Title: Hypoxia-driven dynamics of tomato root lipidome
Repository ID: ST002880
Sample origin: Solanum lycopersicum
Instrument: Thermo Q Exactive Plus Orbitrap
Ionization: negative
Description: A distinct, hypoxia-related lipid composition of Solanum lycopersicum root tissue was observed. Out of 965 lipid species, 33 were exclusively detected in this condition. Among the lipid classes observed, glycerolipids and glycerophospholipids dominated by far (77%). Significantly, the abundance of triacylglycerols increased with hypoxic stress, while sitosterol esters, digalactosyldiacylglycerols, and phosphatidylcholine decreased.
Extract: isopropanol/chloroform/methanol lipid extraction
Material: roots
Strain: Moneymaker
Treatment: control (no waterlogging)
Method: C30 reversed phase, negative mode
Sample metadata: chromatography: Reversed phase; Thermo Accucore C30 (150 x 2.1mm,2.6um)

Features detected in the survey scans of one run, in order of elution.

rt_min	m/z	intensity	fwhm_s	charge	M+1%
3.54	144.917	6.9e4	17	-	-
3.55	100.924	3.7e5	2	-	-
3.57	101.940	2.8e5	18	-	-
3.58	148.938	7.0e4	3	-	-
3.60	114.933	2.8e5	6	-	-
3.60	115.960	6.5e4	5	-	-
3.62	118.926	1.3e5	3	-	-
3.63	147.920	1.4e5	11	-	-
3.63	144.928	7.2e4	4	-	-
3.64	117.918	2.9e5	7	-	-
3.65	100.924	3.9e5	4	-	-
3.65	144.917	6.6e4	11	-	-
3.68	133.922	3.3e5	5	-	-
3.68	117.918	2.6e5	4	-	-
3.68	113.023	8.0e4	5	-	-
3.68	144.978	7.2e4	6	-	-
3.68	144.928	7.0e4	9	-	-
3.70	100.924	3.4e5	2	-	-
3.70	146.937	6.6e4	34	-	-
3.71	144.916	6.7e4	18	-	-
3.73	148.938	7.8e4	37	-	-
3.75	117.924	8.2e4	15	-	-
3.75	115.915	6.3e4	14	-	-
3.77	101.932	2.6e5	83	-	-
3.77	147.920	1.5e5	4	-	-
3.77	144.866	7.0e4	13	-	-
3.77	377.143	6.8e4	8	-	-
3.77	115.879	6.2e4	8	-	-
3.78	422.140	2.5e5	14	1	30
3.80	133.922	3.3e5	14	-	-
3.85	113.988	1.8e5	40	-	-
3.86	117.918	2.6e5	7	-	-
3.86	113.023	7.2e4	5	-	-
3.87	114.933	2.6e5	16	-	-
3.87	151.988	6.7e4	57	-	-
3.88	271.228	1.6e5	26	1	20
3.89	100.925	3.6e5	4	-	-
3.91	118.926	1.3e5	2	-	-
3.92	144.928	7.1e4	14	-	-
3.92	115.924	6.8e4	54	-	-
3.94	100.924	3.7e5	2	-	-
3.94	144.927	6.2e4	2	-	-
3.94	147.920	1.4e5	28	-	-
3.94	134.921	8.9e4	26	-	-
3.94	144.866	6.7e4	7	-	-
3.94	115.879	6.0e4	7	-	-
3.95	114.933	2.7e5	24	-	-
3.96	117.918	2.6e5	4	-	-
3.96	158.977	6.7e4	17	-	-
3.99	100.924	3.5e5	4	-	-
3.99	117.918	2.6e5	7	-	-
3.99	144.928	6.4e4	5	-	-
4.00	144.916	6.9e4	17	-	-
4.03	130.928	1.6e5	23	-	-
4.03	737.397	1.2e5	14	1	43
4.04	100.924	3.6e5	6	-	-
4.04	101.940	2.4e5	8	-	-
4.04	115.960	6.4e4	6	-	-
4.05	133.922	3.6e5	6	-	-
4.08	373.127	6.2e4	10	-	-
4.08	115.878	5.7e4	3	-	-
4.11	327.127	7.2e4	11	-	-
4.11	115.879	5.9e4	3	-	-
4.12	372.125	2.6e5	11	-	-
4.15	144.928	6.9e4	15	-	-
4.16	102.931	5.8e4	9	-	-
4.16	113.925	4.1e5	5	-	-
4.16	117.918	2.5e5	5	-	-
4.18	100.925	3.8e5	7	-	-
4.18	117.918	2.4e5	2	-	-
4.18	115.960	6.4e4	8	-	-
4.18	144.979	6.4e4	6	-	-
4.19	144.916	6.9e4	7	-	-
4.19	115.915	6.1e4	4	-	-
4.24	115.879	6.2e4	14	-	-
4.26	200.851	7.2e4	121	-	-
4.26	115.923	6.6e4	18	-	-
4.28	131.914	3.8e5	19	-	-
4.28	133.922	3.3e5	13	-	-
4.28	117.918	2.7e5	5	-	-
4.28	115.915	6.6e4	9	-	-
4.29	147.920	1.2e5	4	-	-
4.31	117.918	2.7e5	5	-	-
4.32	568.362	1.0e5	10	1	35
4.33	102.931	5.7e4	8	-	-
4.34	113.925	4.6e5	12	-	-
4.34	101.940	2.5e5	14	-	-
4.34	115.915	6.4e4	5	-	-
4.35	148.938	7.5e4	26	-	-
4.35	115.959	6.3e4	5	-	-
4.35	115.923	6.2e4	9	-	-
4.38	133.922	3.4e5	5	-	-
4.41	101.940	2.4e5	2	-	-
4.42	144.928	6.6e4	5	-	-
4.43	133.922	3.1e5	4	-	-
4.43	113.023	7.6e4	4	-	-
4.43	144.979	6.6e4	5	-	-
4.43	115.960	6.5e4	5	-	-
4.44	100.924	3.9e5	2	-	-
4.44	146.938	7.2e4	70	-	-
4.44	144.917	6.7e4	12	-	-
4.47	100.924	3.7e5	2	-	-
4.48	101.940	2.7e5	3	-	-
4.48	480.310	1.3e5	12	1	28
4.48	117.924	9.3e4	34	-	-
4.49	115.915	6.4e4	7	-	-
4.50	114.933	2.7e5	17	-	-
4.52	115.924	7.5e4	23	-	-
4.53	100.925	4.1e5	5	-	-
4.53	117.918	2.9e5	8	-	-
4.53	115.960	7.0e4	2	-	-
4.53	144.980	6.3e4	3	-	-
4.55	144.916	7.2e4	17	-	-
4.55	118.931	6.1e4	78	-	-
4.55	112.980	5.9e4	11	-	-
4.56	115.878	7.1e4	6	-	-
4.56	144.865	7.0e4	4	-	-
4.57	100.924	4.0e5	2	-	-
4.57	131.914	3.9e5	21	-	-
4.57	117.918	2.8e5	3	-	-
4.58	147.920	1.4e5	41	-	-
4.59	114.933	2.7e5	4	-	-
4.60	100.924	4.3e5	2	-	-
4.61	117.924	9.4e4	23	-	-
4.62	144.928	7.8e4	14	-	-
4.62	112.981	7.4e4	5	-	-
4.62	112.980	6.0e4	4	-	-
4.63	398.140	7.1e4	23	1	37
4.63	144.978	7.1e4	6	-	-
4.63	158.990	6.3e4	13	-	-
4.64	117.935	4.4e5	37	-	-
4.64	100.924	3.8e5	6	-	-
4.64	112.988	6.5e4	15	-	-
4.66	112.946	7.7e4	5	-	-
4.69	113.988	2.7e5	18	-	-
4.69	113.023	1.0e5	3	-	-
4.70	112.981	7.9e4	3	-	-
4.70	115.959	7.0e4	20	-	-
4.71	117.918	2.9e5	13	-	-
4.71	114.933	2.9e5	6	-	-
4.71	779.407	1.0e5	10	1	48
4.71	102.930	7.0e4	27	-	-
4.72	133.922	3.6e5	7	-	-
4.72	101.940	2.6e5	11	-	-
4.72	103.039	6.5e4	48	-	-
4.72	115.915	6.0e4	11	-	-
4.73	115.878	6.5e4	4	-	-
4.73	144.865	6.2e4	6	-	-
4.76	112.980	8.1e4	9	-	-
4.76	100.924	4.0e5	8	-	-
4.77	131.914	4.1e5	11	-	-
4.77	144.928	6.8e4	6	-	-
4.78	113.023	1.3e5	6	-	-
4.78	144.978	7.2e4	11	-	-
4.78	113.024	8.4e4	6	-	-
4.79	114.933	2.8e5	13	-	-
4.81	113.988	3.3e5	5	-	-
4.81	144.917	7.1e4	5	-	-
4.84	112.946	9.6e4	5	-	-
4.85	148.938	7.0e4	29	-	-
4.85	151.988	6.3e4	38	-	-
4.87	349.242	6.4e4	9	1	22
4.87	100.924	3.6e5	5	-	-
4.90	156.980	3.6e5	24	-	-
4.90	428.187	8.7e4	13	1	31
4.91	226.978	4.0e5	21	-	-
4.91	114.989	8.1e4	14	-	-
4.91	115.878	6.0e4	5	-	-
4.91	279.233	1.3e5	8	1	19
4.93	193.931	6.8e4	49	-	-
4.93	325.239	6.0e4	12	-	-
4.94	113.988	3.7e5	13	-	-
4.94	113.023	1.5e5	5	-	-
4.94	148.918	1.4e5	179	-	-
4.94	112.980	1.1e5	14	-	-
4.94	538.133	6.6e4	10	-	-
4.95	144.916	6.2e4	2	-	-
4.95	379.158	3.1e5	13	1	33
4.95	408.161	1.3e5	24	-	-
4.95	422.162	9.6e4	10	1	20
4.98	133.922	3.7e5	17	-	-
4.98	101.932	2.6e5	96	-	-
4.98	117.924	9.2e4	9	-	-
4.98	112.946	8.4e4	4	-	-
4.98	115.960	6.9e4	3	-	-
4.98	492.143	6.8e4	9	1	36
4.98	144.928	6.7e4	12	-	-
4.99	117.918	3.0e5	2	-	-
5.00	115.915	7.0e4	8	-	-
5.03	115.879	7.0e4	6	-	-
5.03	144.865	6.9e4	6	-	-
5.03	100.925	4.4e5	9	-	-
5.03	101.940	2.9e5	3	-	-
5.03	144.916	7.2e4	12	-	-
5.03	115.915	6.2e4	6	-	-
5.04	117.918	2.8e5	5	-	-
5.07	133.922	3.5e5	4	-	-
5.11	117.935	4.7e5	12	-	-
5.11	101.940	2.8e5	3	-	-
5.11	386.140	1.6e5	11	1	27
